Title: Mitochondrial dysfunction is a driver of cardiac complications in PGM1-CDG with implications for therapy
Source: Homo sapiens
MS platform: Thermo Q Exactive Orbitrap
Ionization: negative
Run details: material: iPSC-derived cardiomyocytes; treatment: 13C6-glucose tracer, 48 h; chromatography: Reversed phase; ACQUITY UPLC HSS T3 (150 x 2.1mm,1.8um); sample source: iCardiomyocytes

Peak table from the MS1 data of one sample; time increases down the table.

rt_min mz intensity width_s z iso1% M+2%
14.13 231.062 6.7e5 16 - - -
14.16 141.017 1.5e7 5 - - -
14.17 244.939 3.6e6 4 - - -
14.17 287.982 5.1e5 18 - - -
14.17 253.069 4.7e5 18 - - -
14.18 101.025 1.7e7 8 - - -
14.18 174.045 1.6e6 6 - - -
14.19 117.045 5.1e5 24 - - -
14.19 174.048 4.8e5 17 - - -
14.21 202.109 8.6e6 3 - - -
14.22 197.043 3.0e6 26 - - -
14.24 116.044 4.1e6 25 - - -
14.24 176.039 7.3e5 16 - - -
14.25 116.929 1.4e7 2 - - -
14.28 149.009 1.3e6 28 - - -
14.28 254.103 8.0e5 30 1 17 -
14.29 202.109 1.2e7 5 - - -
14.31 244.939 5.4e6 24 1 5 3
14.32 118.999 1.5e6 31 - - -
14.33 283.043 7.9e5 15 - - -
14.34 116.929 1.5e7 3 - - -
14.34 200.950 2.1e6 25 - - -
14.34 245.940 5.9e5 27 - - -
14.37 166.996 7.7e6 17 - - -
14.37 218.067 2.1e6 13 1 10 -
14.37 313.017 1.5e6 12 - - -
14.37 227.018 1.1e6 18 - - -
14.37 355.947 5.7e5 17 - - -
14.38 202.109 1.5e7 5 - - -
14.38 145.017 8.6e5 5 - - -
14.38 248.999 8.0e5 16 - - -
14.38 136.077 5.9e5 223 - - -
14.38 130.088 5.0e5 50 - - -
14.39 189.077 5.7e5 52 - - -
14.41 130.944 9.9e6 12 - - -
14.41 147.030 6.4e6 19 - - -
14.44 198.077 4.7e5 27 - - -
14.48 129.056 2.7e6 46 1 7 -
14.48 588.076 4.5e5 12 - - -
14.49 96.960 7.8e6 5 - - -
14.49 115.004 5.9e6 10 - - -
14.50 125.061 5.1e5 45 - - -
14.52 264.964 5.7e5 14 - - -
14.53 101.025 1.6e7 7 - - -
14.53 115.004 7.5e6 3 - - -
14.53 243.051 7.4e5 16 - - -
14.54 116.929 1.7e7 3 - - -
14.54 197.007 6.4e5 21 - - -
14.56 130.944 1.0e7 3 - - -
14.56 159.030 2.2e6 20 1 7 -
14.58 115.004 8.2e6 8 1 4 -
14.58 173.009 1.2e6 24 - - -
14.58 341.018 5.2e5 13 - - -
14.59 71.014 5.2e5 27 - - -
14.60 194.013 5.2e5 11 - - -
14.61 130.944 1.1e7 7 - - -
14.61 145.051 2.5e6 43 1 6 -
14.61 200.859 7.3e5 32 - - -
14.65 201.077 6.4e5 25 - - -
14.66 116.929 1.5e7 4 - - -
14.67 131.072 1.3e6 46 - - -
14.67 171.067 1.2e6 44 - - -
14.69 188.093 4.7e5 23 - - -
14.72 159.067 1.1e6 86 - - -
14.73 216.909 3.2e6 20 - - -
14.73 187.061 5.2e5 53 - - -
14.74 147.020 8.3e5 57 - - -
14.75 196.923 9.6e5 9 - - -
14.75 332.190 5.3e5 25 - - -
14.75 275.017 4.5e5 17 - - -
14.76 194.928 1.1e7 10 - - -
14.76 98.956 2.7e6 14 - - -
14.76 196.886 2.5e6 17 - - -
14.76 259.839 2.0e6 9 - - -
14.76 178.963 9.7e5 23 - - -
14.77 98.965 4.7e5 13 - - -
14.78 97.960 4.8e5 13 - - -
14.79 116.983 1.8e6 27 - - -
14.79 118.942 6.5e5 24 - - -
14.81 200.945 5.4e5 30 - - -
14.82 282.953 2.0e6 11 - - -
14.83 141.056 1.6e6 38 - - -
14.86 184.986 7.3e6 15 1 3 1
14.86 284.911 1.0e6 12 1 13 -
14.86 188.914 5.6e5 17 - - -
14.87 214.181 4.9e6 70 - - -
14.87 205.036 3.2e6 22 1 8 -
14.87 109.066 6.5e5 24 - - -
14.88 130.944 9.7e6 3 - - -
14.88 88.988 7.7e6 27 - - -
14.88 153.056 4.4e6 23 - - -
14.88 230.870 4.4e5 64 - - -
14.92 145.014 5.6e6 12 - - -
14.92 168.991 2.3e6 13 - - -
14.92 113.061 1.3e6 38 - - -
14.92 268.916 5.1e5 10 - - -
14.94 302.033 5.0e5 35 - - -
14.95 284.111 6.4e5 19 - - -
14.97 133.014 1.1e7 5 - - -
14.97 156.067 1.1e6 40 - - -
14.99 130.944 1.0e7 5 - - -
15.00 147.020 6.6e5 3 - - -
15.04 133.014 1.2e7 5 - - -
15.04 156.075 7.1e5 45 - - -
15.05 147.030 3.3e6 54 - - -
15.05 280.159 1.7e6 24 1 13 -
15.05 402.995 6.2e5 17 - - -
15.08 130.944 1.1e7 3 - - -
15.08 226.145 1.6e6 95 - - -
15.09 133.014 1.1e7 14 - - -
15.09 115.040 8.3e6 34 - - -
15.09 173.082 7.0e6 44 1 9 -
15.09 200.129 1.6e6 38 1 12 -
15.10 155.072 8.0e6 46 - - -
15.10 129.092 8.7e5 36 - - -
15.11 111.082 4.5e6 42 - - -
15.11 127.077 4.4e6 62 - - -
15.11 158.893 5.5e5 150 - - -
15.12 177.041 5.7e5 24 - - -
15.15 186.974 5.2e5 43 - - -
15.16 130.944 1.2e7 7 - - -
15.16 155.002 6.0e6 82 - - -
15.16 113.022 1.4e6 64 - - -
15.16 260.150 5.9e5 86 - - -
15.19 99.007 7.2e5 61 - - -
15.20 119.035 4.9e6 40 - - -
15.20 185.009 3.1e6 23 - - -
15.21 132.924 3.3e6 91 - - -
15.22 145.087 1.1e7 7 - - -
15.22 97.030 4.8e5 26 - - -
15.25 155.002 6.2e6 7 1 3 -
15.25 223.020 1.6e6 62 - - -
15.26 145.087 1.4e7 2 - - -
15.26 172.958 2.1e6 41 - - -
15.27 181.010 4.8e5 51 - - -
15.28 227.090 5.1e5 33 - - -
15.29 352.158 6.8e5 33 1 14 -
15.30 145.087 1.5e7 3 - - -
15.31 130.944 1.2e7 6 - - -
15.31 133.014 8.8e6 3 - - -
15.31 119.035 4.7e6 3 - - -
15.31 161.082 7.3e5 44 - - -
15.31 176.101 6.4e5 36 - - -
15.32 185.082 4.6e5 103 - - -
15.35 130.944 1.2e7 2 - - -
15.35 133.014 8.3e6 19 - - -
15.35 175.098 7.2e6 38 - - -
15.35 127.077 4.0e6 19 - - -
15.35 178.973 5.0e5 56 - - -
15.40 132.924 3.3e6 13 - - -
15.41 155.002 5.9e6 19 - - -
15.41 165.020 4.6e5 23 - - -
15.43 143.035 9.2e6 5 - - -
15.46 143.035 1.3e7 3 - - -
15.46 119.035 4.9e6 9 - - -
15.46 200.093 3.4e6 18 - - -
15.49 145.087 1.6e7 11 - - -
15.49 130.944 1.2e7 12 - - -
15.49 208.134 2.8e6 102 - - -
15.49 147.020 8.0e5 567 - - -
15.55 145.087 1.6e7 5 1 8 -
15.57 130.944 1.1e7 5 - - -
15.57 119.035 4.5e6 9 - - -
15.57 116.921 3.1e6 96 - - -
15.61 129.020 3.5e6 11 - - -
15.63 173.009 9.9e6 10 1 6 -
15.63 191.020 3.1e6 5 - - -
15.63 99.045 2.7e6 17 - - -
15.63 268.119 2.1e6 5 - - -
15.63 85.030 9.2e5 62 - - -
15.63 259.203 4.7e5 58 - - -
15.64 145.087 1.5e7 6 - - -
15.64 286.239 5.4e5 56 1 19 -
15.67 200.093 3.4e6 10 1 10 -
15.68 143.035 1.3e7 7 1 7 -
15.69 155.002 5.1e6 97 - - -
15.69 119.035 4.4e6 5 - - -
15.69 99.045 2.9e6 13 - - -
15.70 130.944 1.2e7 10 - - -
15.70 145.087 1.1e7 3 - - -
15.71 380.015 4.5e5 17 - - -
15.72 116.929 1.7e7 7 - - -
15.72 210.150 7.3e5 63 - - -
15.73 186.114 1.4e6 35 1 11 -
15.74 143.035 1.3e7 11 - - -
15.74 133.014 7.2e6 15 - - -
15.74 132.924 3.2e6 19 - - -
15.74 145.014 2.9e6 126 - - -
15.79 360.970 1.0e6 29 - - -
15.79 426.022 2.6e6 22 1 12 -
15.80 130.944 1.1e7 10 - - -
15.80 338.988 7.9e6 25 1 7 2
15.80 127.077 3.5e6 40 - - -
15.85 155.072 6.8e6 24 - - -
15.85 145.087 5.8e6 13 - - -
15.86 99.082 5.9e5 72 - - -
15.89 191.015 6.4e5 8 - - -
15.92 133.014 6.1e6 3 - - -
15.92 191.024 9.0e5 23 - - -
15.95 191.024 6.2e5 13 - - -
15.98 268.119 7.4e6 28 1 13 -
15.98 121.030 6.1e6 13 - - -
15.99 111.009 6.6e6 21 - - -
15.99 213.002 1.0e6 23 - - -
16.00 119.035 4.5e6 8 - - -
16.01 130.944 1.2e7 3 - - -
16.01 170.119 2.4e6 137 - - -
16.01 191.016 9.2e5 17 - - -
16.01 184.098 6.0e5 120 - - -
16.01 195.033 5.6e5 23 - - -
16.01 273.023 4.5e5 20 - - -
16.02 121.030 7.3e6 2 - - -
16.07 87.045 1.7e7 3 - - -
16.08 295.004 4.4e5 26 - - -
16.09 175.061 1.5e7 22 1 7 -
16.09 133.014 6.5e6 28 - - -
16.09 119.035 4.8e6 7 - - -
16.09 122.033 6.6e5 26 - - -
16.12 121.030 7.5e6 15 - - -
16.13 141.017 1.6e7 9 - - -
16.15 119.035 4.6e6 6 - - -
16.24 119.035 4.5e6 3 - - -
16.27 141.017 1.6e7 4 - - -
16.27 172.098 3.3e6 42 1 9 -
16.29 130.944 1.2e7 4 - - -
16.29 119.035 4.5e6 2 - - -
16.32 141.017 1.4e7 6 - - -
16.33 100.934 5.7e6 46 - - -
16.33 119.035 4.0e6 2 - - -
16.36 130.944 1.2e7 8 - - -
16.37 131.072 1.7e6 49 - - -
16.45 133.014 6.0e6 3 - - -
16.46 159.103 9.4e6 8 - - -
16.47 130.944 1.4e7 20 - - -
16.47 119.035 4.7e6 12 - - -
16.48 141.017 1.4e7 20 - - -
16.49 132.924 3.7e6 37 - - -
16.51 159.103 1.3e7 3 - - -
16.54 198.114 1.6e6 76 1 12 -
16.54 180.103 5.4e5 73 - - -
16.55 100.934 6.1e6 10 - - -
16.56 270.135 1.8e6 54 1 13 -
16.65 100.934 5.8e6 6 - - -
16.70 157.087 9.4e6 22 1 10 1
16.70 119.035 4.8e6 5 - - -
16.77 141.017 1.2e7 5 - - -
16.81 352.158 1.1e6 83 - - -
16.82 369.276 5.1e5 31 - - -
16.86 141.017 1.1e7 2 - - -
16.87 119.035 5.6e6 6 - - -
16.88 132.924 4.2e6 17 - - -
16.88 159.030 2.0e6 34 - - -
16.88 142.124 1.7e6 38 - - -
16.88 214.145 6.3e5 76 - - -
16.89 130.944 1.4e7 18 - - -
16.89 155.072 1.1e7 19 - - -
16.89 116.921 3.9e6 84 - - -
16.89 111.082 2.7e6 19 - - -
16.90 100.934 6.1e6 4 - - -
16.90 99.926 2.4e6 61 - - -
16.91 119.035 4.6e6 2 - - -
16.92 132.924 4.0e6 17 - - -
16.97 155.072 1.2e7 7 1 8 1
16.97 205.035 1.3e6 20 1 7 -
16.98 111.082 3.0e6 17 1 8 -
16.98 192.067 2.5e6 16 1 11 -
16.98 288.181 2.2e6 101 - - -
16.99 119.035 4.5e6 15 - - -
17.01 141.017 1.3e7 14 - - -
17.01 160.106 5.2e6 36 - - -
17.02 224.129 7.8e5 45 - - -
17.03 241.106 8.9e5 22 1 12 -
17.04 155.072 1.0e7 12 - - -
17.05 129.056 9.7e6 5 - - -
17.09 130.944 1.4e7 6 - - -
17.09 100.934 6.4e6 2 - - -
17.09 133.014 5.9e6 9 - - -
17.12 168.103 7.7e5 52 - - -
17.17 141.017 1.2e7 20 - - -
17.21 258.135 6.7e5 80 1 15 -
17.22 133.014 4.6e6 3 - - -
17.26 119.035 4.2e6 6 - - -
17.32 172.992 1.3e6 17 - - -
17.33 119.035 5.0e6 6 - - -
17.33 133.014 5.0e6 5 - - -
17.33 132.924 3.8e6 22 - - -
17.33 116.921 3.7e6 17 - - -
17.34 187.098 4.0e6 78 - - -
17.34 143.108 2.9e6 71 - - -
17.34 203.002 5.5e5 14 - - -
17.35 145.087 8.4e6 3 - - -
17.38 133.014 4.8e6 3 - - -
17.39 100.934 6.3e6 9 - - -
17.39 211.059 7.7e5 23 1 10 -
17.41 119.035 5.1e6 19 - - -
17.49 141.017 1.1e7 4 - - -
17.49 145.087 1.3e7 8 - - -
17.53 87.045 1.7e7 4 - - -
17.53 145.087 1.3e7 9 1 8 -
17.58 141.017 1.0e7 3 - - -
17.59 100.934 6.0e6 2 - - -
17.59 165.020 1.9e6 25 1 9 -
17.60 130.944 1.3e7 33 - - -
17.60 132.924 3.5e6 3 - - -
17.60 144.067 3.2e6 34 1 7 -
17.61 481.978 7.8e5 27 - - -
17.64 289.068 5.9e5 19 - - -
17.67 132.924 3.7e6 4 - - -
17.68 141.017 1.0e7 7 - - -
17.69 286.129 1.5e6 46 - - -
17.71 167.035 3.5e6 5 - - -
17.72 130.944 1.4e7 35 - - -
17.72 132.924 3.6e6 7 - - -
17.73 325.065 1.6e6 18 1 14 -
17.75 303.083 8.2e6 19 1 12 2
17.75 285.073 1.1e6 19 1 11 -
17.76 119.035 4.7e6 6 - - -
17.85 87.045 1.6e7 3 - - -
17.85 141.017 1.1e7 7 - - -
17.86 116.929 1.6e7 4 - - -
17.88 141.017 1.1e7 6 - - -
17.88 119.035 5.1e6 9 - - -
17.89 482.962 1.6e6 31 - - -
17.92 113.061 8.5e5 32 - - -
17.93 87.045 1.6e7 4 - - -
17.94 167.035 7.7e6 16 1 9 -
17.95 157.051 2.9e6 28 - - -
17.97 119.035 4.7e6 4 - - -
17.98 87.045 1.7e7 12 - - -
18.02 170.083 9.2e6 39 1 9 -
18.05 133.014 5.5e6 20 - - -
18.05 175.098 4.7e6 23 - - -
18.05 132.924 3.8e6 12 - - -
18.05 130.059 3.7e6 25 - - -
18.07 211.059 9.0e5 24 1 10 -
18.10 101.061 1.2e6 94 - - -
18.11 133.014 4.4e6 4 - - -
18.17 141.017 1.3e7 5 - - -
18.17 274.166 1.6e6 41 - - -
18.17 128.108 6.2e5 30 - - -
18.22 175.098 3.9e6 21 - - -
18.22 132.924 3.2e6 4 - - -
18.22 159.067 1.6e6 38 - - -
18.25 141.017 1.3e7 5 - - -
18.27 132.924 3.1e6 4 - - -
18.30 505.989 7.2e6 27 1 11 -
18.30 303.192 4.9e5 53 - - -
18.32 141.017 1.5e7 6 - - -
18.32 130.944 1.3e7 12 - - -
18.32 119.035 5.6e6 26 - - -
18.32 133.014 5.5e6 11 - - -
18.32 147.030 2.2e6 174 - - -
18.36 191.020 4.8e6 23 - - -
18.36 156.103 4.4e6 172 - - -
18.36 200.859 5.2e5 27 - - -
18.37 116.929 1.7e7 2 - - -
18.39 116.929 1.5e7 2 - - -
18.39 527.971 1.1e6 32 - - -
18.41 132.924 3.1e6 4 - - -
18.44 116.929 1.5e7 2 - - -
18.45 130.944 1.2e7 5 - - -
18.49 133.014 5.3e6 4 - - -
18.49 132.924 3.9e6 4 - - -
18.49 154.124 5.6e5 33 - - -
18.51 130.944 1.3e7 8 - - -
18.51 137.025 7.8e5 26 - - -
18.55 87.045 1.6e7 2 - - -
18.55 132.924 3.5e6 5 - - -
18.56 119.035 4.9e6 8 - - -
18.62 240.124 8.9e5 26 1 14 -
18.66 116.929 1.5e7 4 - - -
18.66 99.045 1.0e6 82 - - -
18.70 119.035 4.8e6 13 - - -
18.70 171.067 2.4e6 22 - - -
18.74 87.045 1.7e7 11 - - -
18.74 130.944 1.3e7 13 - - -
18.74 132.924 3.2e6 5 - - -
18.79 143.072 1.5e6 48 1 9 -
18.81 195.150 4.4e5 48 - - -
18.85 132.924 3.4e6 5 - - -
18.87 133.014 4.9e6 39 - - -
18.87 230.140 7.5e5 32 - - -
18.88 130.944 1.2e7 4 - - -
18.90 240.124 5.5e5 12 - - -
18.95 147.030 2.2e6 18 - - -
18.96 130.944 1.3e7 6 - - -
18.96 186.114 4.4e6 35 1 9 -
18.99 129.020 5.7e5 81 - - -
19.00 147.030 2.2e6 6 - - -
19.06 210.150 3.1e6 24 - - -
19.07 371.291 5.3e5 25 - - -
19.07 663.115 4.9e5 12 1 27 -
19.08 284.223 9.1e5 29 - - -
19.08 282.207 4.8e5 29 - - -
19.09 130.944 1.6e7 8 - - -
19.09 401.339 6.8e5 27 - - -
19.10 355.260 1.0e6 27 - - -
19.10 185.082 9.9e5 35 - - -
19.10 357.275 8.5e5 28 - - -
19.12 113.022 1.4e6 68 - - -
